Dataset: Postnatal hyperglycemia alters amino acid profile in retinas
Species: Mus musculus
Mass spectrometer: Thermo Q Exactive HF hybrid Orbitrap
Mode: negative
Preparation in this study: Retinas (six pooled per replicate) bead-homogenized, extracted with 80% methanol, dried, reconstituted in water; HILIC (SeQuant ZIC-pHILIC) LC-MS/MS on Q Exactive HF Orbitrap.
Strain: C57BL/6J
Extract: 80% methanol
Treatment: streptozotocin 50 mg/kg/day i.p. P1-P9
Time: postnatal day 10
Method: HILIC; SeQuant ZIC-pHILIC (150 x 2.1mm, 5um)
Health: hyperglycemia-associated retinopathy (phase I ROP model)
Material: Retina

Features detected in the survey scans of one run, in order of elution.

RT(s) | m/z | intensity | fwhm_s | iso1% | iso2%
8 | 155.1066 | 4.1e4 | 11 | - | -
8 | 231.0055 | 3.9e4 | 8 | - | -
8 | 169.1223 | 3.8e4 | 12 | - | -
8 | 144.0443 | 3.8e4 | 8 | - | -
8 | 139.0389 | 3.7e4 | 9 | - | -
8 | 150.0549 | 3.7e4 | 8 | - | -
8 | 138.0185 | 3.7e4 | 9 | - | -
8 | 269.2120 | 3.6e4 | 6 | - | -
8 | 297.2430 | 3.4e4 | 6 | - | -
8 | 157.0494 | 3.3e4 | 4 | - | -
8 | 173.1171 | 3.1e4 | 6 | - | -
8 | 143.0814 | 3.0e4 | 12 | - | -
8 | 150.0007 | 3.0e4 | 12 | - | -
8 | 108.0443 | 2.9e4 | 13 | - | -
8 | 187.0966 | 2.8e4 | 6 | - | -
8 | 119.0337 | 2.8e4 | 8 | - | -
8 | 140.0705 | 2.8e4 | 11 | - | -
8 | 104.0341 | 2.8e4 | 6 | - | -
8 | 183.1016 | 2.5e4 | 10 | - | -
8 | 152.0706 | 2.5e4 | 8 | - | -
8 | 125.0596 | 2.4e4 | 9 | - | -
8 | 163.0390 | 2.2e4 | 7 | - | -
8 | 109.0283 | 2.0e4 | 7 | - | -
8 | 197.1537 | 1.8e4 | 14 | - | -
9 | 114.9350 | 1.4e5 | 7 | - | -
9 | 171.0190 | 1.3e5 | 9 | 12 | -
9 | 162.0185 | 1.1e5 | 9 | - | -
9 | 99.0440 | 8.7e4 | 9 | - | -
9 | 213.1852 | 8.1e4 | 9 | - | -
9 | 97.0283 | 5.6e4 | 11 | - | -
9 | 127.0752 | 4.8e4 | 12 | - | -
9 | 147.0188 | 4.6e4 | 8 | - | -
9 | 136.0392 | 4.4e4 | 12 | - | -
9 | 111.0440 | 3.4e4 | 11 | - | -
9 | 239.0590 | 3.1e4 | 11 | - | -
9 | 156.0655 | 2.4e4 | 9 | - | -
11 | 161.0345 | 2.4e4 | 13 | - | -
11 | 94.9627 | 1.6e4 | 70 | - | -
13 | 400.8677 | 2.2e4 | 50 | - | -
14 | 194.9049 | 6.9e4 | 14 | - | -
14 | 294.9032 | 6.4e4 | 128 | - | -
14 | 118.9171 | 5.5e4 | 9 | - | -
16 | 93.0177 | 4.3e4 | 20 | - | -
16 | 235.1698 | 2.7e4 | 45 | - | -
16 | 117.9275 | 2.3e4 | 14 | - | -
16 | 244.9052 | 2.3e4 | 128 | - | -
17 | 94.9960 | 1.6e4 | 42 | - | -
21 | 132.0291 | 1.8e4 | 14 | - | -
24 | 121.0283 | 8.6e4 | 13 | - | -
25 | 161.0458 | 7.8e4 | 14 | - | -
25 | 155.0353 | 2.8e4 | 11 | - | -
25 | 153.0407 | 1.6e4 | 34 | - | -
27 | 91.0387 | 2.1e4 | 16 | - | -
29 | 106.0591 | 8.6e4 | 23 | - | -
31 | 147.0301 | 2.9e4 | 15 | - | -
33 | 105.9348 | 8.2e4 | 139 | - | -
33 | 107.9329 | 3.6e4 | 137 | - | -
39 | 121.0283 | 5.9e4 | 26 | - | -
40 | 119.0351 | 2.5e4 | 27 | - | -
41 | 93.0177 | 3.5e4 | 79 | - | -
41 | 79.0290 | 1.9e4 | 32 | - | -
43 | 106.0200 | 1.2e5 | 7 | - | -
43 | 96.9763 | 4.3e4 | 189 | - | -
43 | 69.0082 | 4.3e4 | 24 | - | -
44 | 161.0822 | 1.2e5 | 83 | 8 | -
44 | 243.0994 | 8.0e4 | 69 | - | -
44 | 229.0837 | 7.3e4 | 56 | - | -
44 | 108.0321 | 6.6e4 | 64 | - | -
44 | 237.0888 | 6.6e4 | 69 | - | -
44 | 146.0348 | 6.5e4 | 68 | - | -
44 | 110.0429 | 5.4e4 | 177 | - | -
44 | 167.0565 | 5.1e4 | 126 | - | -
44 | 206.0460 | 4.4e4 | 129 | - | -
44 | 122.0712 | 4.2e4 | 26 | - | -
44 | 134.0586 | 4.2e4 | 84 | - | -
44 | 178.0724 | 4.0e4 | 14 | - | -
44 | 119.0351 | 4.0e4 | 18 | - | -
44 | 250.0362 | 3.7e4 | 128 | - | -
44 | 187.0981 | 3.4e4 | 10 | - | -
44 | 231.0993 | 3.3e4 | 68 | - | -
44 | 298.9132 | 3.3e4 | 120 | - | -
44 | 266.1157 | 3.2e4 | 69 | - | -
44 | 95.0603 | 3.2e4 | 16 | - | -
44 | 251.1046 | 3.1e4 | 71 | - | -
44 | 124.0004 | 3.0e4 | 7 | - | -
44 | 179.0928 | 2.9e4 | 40 | - | -
44 | 222.8213 | 2.9e4 | 12 | - | -
44 | 206.9492 | 2.9e4 | 18 | - | -
44 | 207.0880 | 2.9e4 | 68 | - | -
44 | 181.0721 | 2.9e4 | 69 | - | -
44 | 123.0300 | 2.8e4 | 71 | - | -
44 | 195.0879 | 2.6e4 | 6 | - | -
44 | 152.0818 | 2.6e4 | 84 | - | -
44 | 122.0541 | 2.5e4 | 59 | - | -
44 | 194.9389 | 2.5e4 | 129 | - | -
44 | 320.8952 | 2.5e4 | 118 | - | -
44 | 296.1262 | 2.3e4 | 22 | - | -
44 | 140.9770 | 2.3e4 | 11 | - | -
44 | 145.9824 | 2.3e4 | 80 | - | -
44 | 238.0840 | 2.3e4 | 72 | - | -
44 | 228.0996 | 2.3e4 | 39 | - | -
44 | 174.0411 | 2.2e4 | 75 | - | -
44 | 271.0946 | 2.1e4 | 7 | - | -
44 | 91.0389 | 2.0e4 | 28 | - | -
44 | 217.1088 | 1.9e4 | 7 | - | -
44 | 160.0869 | 1.9e4 | 67 | - | -
44 | 232.1197 | 1.9e4 | 15 | - | -
44 | 245.1151 | 1.9e4 | 36 | - | -
44 | 144.0430 | 1.9e4 | 35 | - | -
44 | 141.0196 | 1.8e4 | 8 | - | -
44 | 244.0835 | 1.8e4 | 12 | - | -
44 | 145.0589 | 1.7e4 | 41 | - | -
44 | 186.0411 | 1.7e4 | 68 | - | -
44 | 119.0432 | 1.6e4 | 83 | - | -
44 | 111.0381 | 1.6e4 | 50 | - | -
48 | 107.0547 | 3.0e4 | 26 | - | -
51 | 106.0197 | 9.7e4 | 19 | - | -
55 | 107.0156 | 2.8e4 | 12 | - | -
56 | 93.0083 | 6.4e4 | 68 | - | -
56 | 125.0708 | 2.6e4 | 96 | - | -
56 | 151.0695 | 2.4e4 | 71 | - | -
56 | 176.0649 | 2.1e4 | 43 | - | -
59 | 106.0591 | 8.8e4 | 8 | - | -
61 | 204.9124 | 3.4e4 | 129 | - | -
62 | 192.0881 | 2.7e4 | 143 | - | -
62 | 312.0109 | 2.6e4 | 128 | - | -
62 | 258.1104 | 1.9e4 | 36 | - | -
62 | 360.8879 | 1.7e4 | 43 | - | -
63 | 107.0556 | 2.3e4 | 19 | - | -
66 | 199.0616 | 3.4e4 | 7 | - | -
66 | 269.1153 | 2.9e4 | 53 | - | -
66 | 253.1202 | 2.3e4 | 19 | - | -
66 | 194.8677 | 1.9e4 | 17 | - | -
66 | 212.0571 | 1.8e4 | 17 | - | -
66 | 181.0510 | 1.6e4 | 44 | - | -
67 | 146.0712 | 1.5e5 | 80 | - | -
67 | 202.0726 | 1.5e5 | 65 | 12 | -
67 | 144.0556 | 1.5e5 | 67 | - | -
67 | 107.0240 | 1.5e5 | 68 | - | -
67 | 187.0616 | 1.4e5 | 20 | - | -
67 | 216.0883 | 1.4e5 | 67 | 9 | -
67 | 116.0242 | 1.2e5 | 31 | - | -
67 | 96.0555 | 1.2e5 | 69 | - | -
67 | 161.0458 | 1.2e5 | 67 | - | -
67 | 184.0619 | 1.2e5 | 63 | - | -
67 | 158.0461 | 1.2e5 | 56 | - | -
67 | 108.0555 | 1.1e5 | 69 | - | -
67 | 174.0775 | 1.1e5 | 64 | - | -
67 | 162.0774 | 1.1e5 | 83 | - | -
67 | 135.0664 | 1.1e5 | 81 | - | -
67 | 225.0887 | 1.0e5 | 83 | 12 | -
67 | 200.0933 | 1.0e5 | 69 | 16 | -
67 | 160.0505 | 1.0e5 | 16 | - | -
67 | 210.0777 | 1.0e5 | 64 | - | -
67 | 204.0882 | 9.8e4 | 154 | - | -
67 | 191.0929 | 9.1e4 | 68 | - | -
67 | 214.0727 | 8.7e4 | 31 | - | -
67 | 185.0824 | 8.5e4 | 68 | - | -
67 | 117.0195 | 8.2e4 | 52 | - | -
67 | 201.0773 | 8.2e4 | 38 | - | -
67 | 188.0568 | 7.8e4 | 80 | - | -
67 | 211.0730 | 7.6e4 | 53 | - | -
67 | 199.0728 | 7.6e4 | 50 | - | -
67 | 173.0459 | 7.5e4 | 64 | - | -
67 | 148.0617 | 7.4e4 | 68 | - | -
67 | 183.0666 | 7.4e4 | 57 | - | -
67 | 212.0934 | 7.3e4 | 81 | - | -
67 | 119.0603 | 7.2e4 | 72 | - | -
67 | 228.0884 | 7.1e4 | 53 | - | -
67 | 151.0614 | 7.1e4 | 67 | - | -
67 | 174.0663 | 7.0e4 | 5 | - | -
67 | 203.0930 | 6.8e4 | 65 | - | -
67 | 156.0556 | 6.4e4 | 13 | - | -
67 | 188.0932 | 6.2e4 | 68 | - | -
67 | 187.0727 | 6.1e4 | 52 | - | -
67 | 252.0998 | 6.0e4 | 67 | - | -
67 | 201.0885 | 5.9e4 | 77 | - | -
67 | 166.0610 | 5.8e4 | 68 | - | -
67 | 196.0620 | 5.8e4 | 67 | - | -
67 | 158.0712 | 5.5e4 | 68 | - | -
67 | 155.0352 | 5.4e4 | 5 | - | -
67 | 239.1045 | 5.4e4 | 81 | - | -
67 | 176.0819 | 5.4e4 | 63 | - | -
67 | 230.1041 | 5.2e4 | 68 | - | -
67 | 146.0461 | 5.1e4 | 5 | - | -
67 | 143.0352 | 5.0e4 | 9 | - | -
67 | 119.0239 | 4.9e4 | 32 | - | -
67 | 169.0509 | 4.9e4 | 9 | - | -
67 | 142.0399 | 4.8e4 | 7 | - | -
67 | 176.0567 | 4.8e4 | 68 | - | -
67 | 193.0722 | 4.8e4 | 81 | - | -
67 | 227.1044 | 4.6e4 | 61 | - | -
67 | 255.0995 | 4.6e4 | 53 | - | -
67 | 218.1040 | 4.6e4 | 80 | - | -
67 | 223.0731 | 4.6e4 | 9 | - | -
67 | 147.0301 | 4.4e4 | 27 | - | -
67 | 200.0569 | 4.3e4 | 81 | - | -
67 | 123.0664 | 4.2e4 | 81 | - | -
67 | 241.0838 | 4.1e4 | 81 | - | -
67 | 164.0455 | 4.1e4 | 65 | - | -
67 | 217.0835 | 3.9e4 | 31 | - | -
67 | 189.0884 | 3.9e4 | 83 | - | -
67 | 89.0134 | 3.8e4 | 13 | - | -
67 | 170.0462 | 3.7e4 | 29 | - | -
67 | 191.0565 | 3.7e4 | 67 | - | -
67 | 119.0351 | 3.6e4 | 20 | - | -
67 | 182.0463 | 3.5e4 | 15 | - | -
67 | 257.1152 | 3.5e4 | 42 | - | -
67 | 224.0935 | 3.5e4 | 45 | - | -
67 | 179.0565 | 3.5e4 | 7 | - | -
67 | 180.0768 | 3.1e4 | 69 | - | -
67 | 149.0821 | 3.1e4 | 59 | - | -
67 | 240.0997 | 3.1e4 | 67 | - | -
67 | 226.0728 | 3.1e4 | 12 | - | -
67 | 197.0824 | 3.0e4 | 9 | - | -
67 | 178.0612 | 3.0e4 | 67 | - | -
67 | 226.0839 | 3.0e4 | 71 | - | -
67 | 185.0459 | 2.7e4 | 17 | - | -
67 | 240.0885 | 2.7e4 | 16 | - | -
67 | 197.0572 | 2.7e4 | 20 | - | -
67 | 215.0931 | 2.6e4 | 67 | - | -
67 | 173.0571 | 2.5e4 | 8 | - | -
67 | 176.0931 | 2.5e4 | 23 | - | -
67 | 270.1105 | 2.5e4 | 50 | - | -
67 | 267.0996 | 2.5e4 | 9 | - | -
67 | 215.1043 | 2.4e4 | 45 | - | -
67 | 185.0571 | 2.4e4 | 9 | - | -
67 | 264.1000 | 2.4e4 | 61 | - | -
67 | 218.0676 | 2.4e4 | 34 | - | -
67 | 115.0290 | 2.4e4 | 27 | - | -
67 | 215.0679 | 2.3e4 | 68 | - | -
67 | 219.0880 | 2.2e4 | 43 | - | -
67 | 158.0349 | 2.2e4 | 16 | - | -
67 | 232.0833 | 2.1e4 | 20 | - | -
67 | 213.0775 | 2.1e4 | 23 | - | -
67 | 227.0680 | 2.1e4 | 40 | - | -
67 | 93.0447 | 2.0e4 | 75 | - | -
67 | 268.0949 | 1.9e4 | 81 | - | -
67 | 93.0275 | 1.9e4 | 36 | - | -
67 | 222.0778 | 1.9e4 | 22 | - | -
67 | 195.0667 | 1.9e4 | 31 | - | -
67 | 253.0839 | 1.8e4 | 64 | - | -
67 | 203.0566 | 1.8e4 | 16 | - | -
67 | 256.0948 | 1.7e4 | 7 | - | -
67 | 217.0723 | 1.7e4 | 49 | - | -
67 | 254.1155 | 1.7e4 | 81 | - | -
67 | 165.0406 | 1.7e4 | 68 | - | -
67 | 241.1201 | 1.7e4 | 31 | - | -
67 | 224.0683 | 1.6e4 | 13 | - | -
71 | 276.9313 | 2.2e4 | 120 | - | -
75 | 147.0301 | 2.9e4 | 30 | - | -
77 | 334.8960 | 4.4e4 | 128 | - | -
77 | 220.9356 | 2.7e4 | 121 | - | -
77 | 278.1156 | 2.2e4 | 65 | - | -
77 | 168.0491 | 1.9e4 | 139 | - | -
77 | 135.0381 | 1.7e4 | 68 | - | -
77 | 120.0430 | 1.7e4 | 81 | - | -
77 | 83.0432 | 1.6e4 | 71 | - | -
78 | 106.0594 | 1.1e5 | 7 | - | -
78 | 107.0551 | 4.0e4 | 11 | - | -
82 | 272.0184 | 2.8e4 | 129 | - | -
82 | 214.1091 | 2.1e4 | 56 | - | -
83 | 213.0887 | 1.4e5 | 83 | - | -
83 | 165.0771 | 1.1e5 | 162 | - | -
83 | 80.0242 | 4.2e4 | 32 | - | -
83 | 220.0832 | 2.8e4 | 67 | - | -
83 | 282.1106 | 2.4e4 | 46 | - | -
83 | 84.0443 | 2.3e4 | 109 | - | -
85 | 134.0712 | 1.4e5 | 68 | - | -
85 | 106.0203 | 9.9e4 | 10 | - | -
85 | 84.0191 | 9.7e4 | 78 | - | -
85 | 164.0818 | 6.8e4 | 83 | - | -
85 | 137.0457 | 5.1e4 | 67 | - | -
85 | 104.0242 | 5.0e4 | 30 | - | -
85 | 164.0567 | 4.4e4 | 81 | - | -
85 | 107.0151 | 3.5e4 | 15 | - | -
85 | 119.0351 | 3.4e4 | 19 | - | -
85 | 109.0507 | 3.4e4 | 61 | - | -
85 | 139.0614 | 3.3e4 | 68 | - | -
85 | 242.1042 | 3.0e4 | 61 | - | -
85 | 168.0768 | 2.9e4 | 79 | - | -
85 | 117.0446 | 2.6e4 | 67 | - | -
85 | 137.0709 | 2.4e4 | 67 | - | -
85 | 190.0805 | 1.6e4 | 87 | - | -
87 | 121.0283 | 4.0e4 | 14 | - | -
92 | 198.9534 | 3.3e4 | 122 | - | -
93 | 106.0596 | 9.0e4 | 25 | - | -
95 | 107.0156 | 1.9e4 | 7 | - | -
96 | 84.0273 | 2.9e4 | 160 | - | -
96 | 268.9241 | 2.4e4 | 128 | - | -
96 | 206.9491 | 2.2e4 | 40 | - | -
96 | 235.9529 | 1.8e4 | 95 | - | -
97 | 106.0199 | 1.2e5 | 11 | - | -
97 | 107.0148 | 4.5e4 | 12 | - | -
97 | 94.0399 | 3.3e4 | 80 | - | -
97 | 246.0990 | 2.2e4 | 9 | - | -
97 | 226.1092 | 2.2e4 | 65 | - | -
97 | 230.0677 | 1.9e4 | 50 | - | -
97 | 83.0102 | 1.8e4 | 34 | - | -
97 | 173.0652 | 1.7e4 | 79 | - | -
99 | 121.0283 | 3.9e4 | 18 | - | -
100 | 156.9420 | 3.4e4 | 129 | - | -
103 | 154.9462 | 2.5e4 | 71 | - | -
109 | 202.1090 | 1.7e4 | 14 | - | -
111 | 119.0351 | 2.3e4 | 16 | - | -
112 | 106.0206 | 7.7e4 | 18 | - | -
112 | 107.0156 | 2.6e4 | 15 | - | -
115 | 222.9142 | 2.6e4 | 129 | - | -
115 | 107.0555 | 2.4e4 | 20 | - | -
115 | 232.9241 | 2.0e4 | 114 | - | -
115 | 262.9070 | 1.9e4 | 114 | - | -
115 | 94.9630 | 1.6e4 | 15 | - | -
116 | 106.0599 | 7.5e4 | 19 | - | -
118 | 122.9664 | 1.0e5 | 127 | - | -
119 | 144.9743 | 1.4e5 | 134 | - | -
120 | 106.0591 | 6.3e4 | 12 | - | -
120 | 121.0282 | 3.6e4 | 11 | - | -
123 | 106.0206 | 8.3e4 | 4 | - | -
123 | 143.0352 | 4.6e4 | 10 | - | -
123 | 147.0302 | 2.7e4 | 41 | - | -
123 | 240.0885 | 2.4e4 | 61 | - | -
123 | 181.0509 | 1.7e4 | 8 | - | -
123 | 208.0620 | 1.7e4 | 22 | - | -
124 | 166.9563 | 9.9e4 | 132 | - | -
127 | 106.0199 | 8.7e4 | 19 | - | -
129 | 134.9719 | 2.4e4 | 125 | - | -
130 | 258.9206 | 2.1e4 | 118 | - | -
133 | 107.0154 | 3.1e4 | 13 | - | -
133 | 173.9565 | 2.1e4 | 126 | - | -
135 | 96.0317 | 1.7e4 | 154 | - | -
137 | 106.0203 | 9.2e4 | 17 | - | -
137 | 170.9959 | 2.5e4 | 136 | - | -
138 | 191.0188 | 1.7e4 | 13 | - | -
139 | 121.0283 | 4.5e4 | 19 | - | -
142 | 810.5306 | 4.9e4 | 12 | 44 | -
142 | 92.0323 | 3.1e4 | 48 | - | -
142 | 906.5307 | 2.3e4 | 20 | 63 | -
142 | 908.5455 | 1.7e4 | 11 | 87 | -
143 | 416.7606 | 9.6e4 | 14 | 60 | -
143 | 746.5142 | 9.4e4 | 23 | - | -
143 | 766.5407 | 9.2e4 | 17 | 45 | 15
143 | 747.5183 | 8.9e4 | 19 | 42 | -
143 | 857.5198 | 6.9e4 | 17 | 59 | -
143 | 878.4993 | 6.4e4 | 14 | 59 | -
143 | 883.5358 | 5.3e4 | 15 | 62 | -
143 | 772.5299 | 4.0e4 | 22 | 73 | -
143 | 438.7451 | 2.8e4 | 9 | 53 | -
143 | 750.5459 | 2.5e4 | 25 | - | -
143 | 882.5296 | 2.1e4 | 9 | - | -
143 | 788.5464 | 1.7e4 | 11 | - | -
145 | 774.5455 | 5.3e4 | 17 | 46 | -
145 | 404.7607 | 2.2e4 | 22 | 50 | -
145 | 723.5175 | 1.9e4 | 15 | - | -
147 | 564.5364 | 4.8e4 | 16 | 42 | -
147 | 315.0750 | 2.1e4 | 15 | - | -
149 | 313.0782 | 1.4e5 | 16 | - | -
149 | 894.5882 | 6.7e4 | 23 | 52 | -
149 | 223.0277 | 6.2e4 | 22 | - | -
149 | 387.1847 | 3.5e4 | 17 | - | -
149 | 536.5051 | 3.3e4 | 16 | - | -
149 | 313.1751 | 3.1e4 | 9 | - | -
149 | 314.0773 | 2.2e4 | 18 | - | -
150 | 119.0351 | 3.7e4 | 78 | - | -
150 | 240.0587 | 3.2e4 | 22 | - | -
150 | 166.0394 | 2.6e4 | 13 | - | -
150 | 297.0469 | 2.1e4 | 27 | - | -
152 | 818.5568 | 5.7e4 | 24 | 60 | -
152 | 788.5247 | 4.4e4 | 20 | 59 | -
152 | 722.5142 | 3.8e4 | 22 | - | -
152 | 143.0352 | 3.3e4 | 64 | - | -
152 | 846.5883 | 3.0e4 | 24 | 57 | -
152 | 834.5086 | 2.6e4 | 21 | 62 | -
152 | 738.5095 | 2.5e4 | 15 | - | -
152 | 179.0565 | 2.3e4 | 60 | - | -
152 | 311.2672 | 2.2e4 | 11 | - | -
152 | 206.0675 | 1.9e4 | 62 | - | -
152 | 938.5562 | 1.7e4 | 18 | - | -
152 | 744.5564 | 1.6e4 | 20 | - | -
153 | 792.5413 | 1.5e5 | 24 | 38 | -
153 | 866.5565 | 9.1e4 | 22 | 58 | 24
153 | 766.5239 | 8.9e4 | 21 | 56 | -
153 | 763.5123 | 8.7e4 | 23 | 23 | -
153 | 373.1688 | 8.4e4 | 13 | - | -
153 | 870.5883 | 5.8e4 | 18 | 43 | -
153 | 842.5567 | 5.7e4 | 22 | 54 | 24
153 | 447.1343 | 5.1e4 | 14 | - | -
153 | 359.1533 | 5.0e4 | 13 | - | -
153 | 848.6038 | 4.0e4 | 27 | 51 | -
153 | 250.1444 | 3.6e4 | 11 | - | -
153 | 323.1683 | 3.6e4 | 11 | - | -
153 | 716.5246 | 3.2e4 | 20 | 35 | -
153 | 265.1476 | 3.0e4 | 16 | - | -
153 | 125.8979 | 2.8e4 | 30 | - | -
153 | 305.2483 | 2.6e4 | 16 | - | -
153 | 329.2482 | 2.5e4 | 13 | - | -
153 | 91.0052 | 1.8e4 | 88 | - | -
155 | 295.1370 | 1.0e5 | 13 | 20 | -
155 | 123.9009 | 9.9e4 | 30 | - | -
155 | 309.1528 | 7.2e4 | 12 | - | -
155 | 283.1370 | 7.1e4 | 12 | - | -
